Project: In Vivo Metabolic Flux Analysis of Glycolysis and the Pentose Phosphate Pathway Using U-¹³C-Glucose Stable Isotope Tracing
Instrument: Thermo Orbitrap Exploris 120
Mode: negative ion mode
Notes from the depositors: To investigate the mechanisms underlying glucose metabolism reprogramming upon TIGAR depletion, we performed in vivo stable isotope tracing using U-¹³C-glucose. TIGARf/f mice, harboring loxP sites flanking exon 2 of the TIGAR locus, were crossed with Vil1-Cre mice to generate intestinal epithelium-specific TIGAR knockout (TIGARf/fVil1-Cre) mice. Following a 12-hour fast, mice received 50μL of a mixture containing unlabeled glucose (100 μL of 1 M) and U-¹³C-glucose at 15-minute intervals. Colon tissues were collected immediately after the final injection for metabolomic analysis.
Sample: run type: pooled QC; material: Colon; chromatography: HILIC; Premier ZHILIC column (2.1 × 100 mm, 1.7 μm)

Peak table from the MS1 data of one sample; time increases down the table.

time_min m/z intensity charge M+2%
7.09 654.8363 6.7e4 - -
7.10 481.9775 2.6e5 - -
7.10 538.8954 2.5e5 1 -
7.10 537.8972 9.8e4 - -
7.10 598.9169 8.2e4 1 8
7.10 655.8347 6.7e4 1 15
7.10 457.9308 4.0e4 - -
7.10 563.9676 4.8e4 - -
7.10 560.8771 4.7e4 1 7
7.10 402.0110 4.7e4 1 -
7.18 412.9339 4.5e4 - -
7.20 568.8664 3.3e4 - -
7.23 663.8247 3.3e4 - -
7.36 408.1426 8.5e4 1 -
7.36 533.9874 3.2e4 - -
7.37 407.1448 3.6e4 - -
7.38 498.0206 3.1e4 - -
7.65 487.8618 3.3e4 - -
7.69 569.8652 3.1e4 - -
7.70 566.8382 3.6e4 - -
7.71 563.8439 4.6e4 - -
7.74 486.8640 4.5e4 - -
7.74 448.9002 4.2e4 - -
7.78 565.8398 5.6e4 - -
7.83 564.8418 6.6e4 - -
7.91 600.8834 5.3e4 - -
7.93 694.8422 6.2e4 - -
7.93 616.8560 3.6e4 - -
7.94 696.8390 3.4e4 - -
7.95 578.9014 2.9e5 - -
7.95 577.9032 1.4e5 - -
7.95 498.9348 1.1e5 1 -
7.96 695.8403 6.3e4 - -
7.96 442.0170 3.3e4 - -
7.97 497.9368 5.0e4 - -
7.97 579.9008 8.2e4 - -
8.00 521.9835 9.1e4 1 -
8.11 447.9024 4.7e4 - -
8.12 412.9157 3.0e4 - -
8.13 406.8894 4.1e4 - -
8.30 405.8917 3.9e4 - -
8.34 464.8609 3.6e4 - -
8.50 465.8589 4.6e4 - -
8.53 466.8566 5.1e4 - -
9.45 397.2218 4.1e4 - -
9.46 405.2681 7.7e4 - -
9.46 542.2915 3.4e4 - -
9.46 442.2066 9.1e4 - -
9.46 473.2827 3.1e4 - -
9.49 441.2032 3.4e5 - -
9.49 396.2180 1.4e5 - -
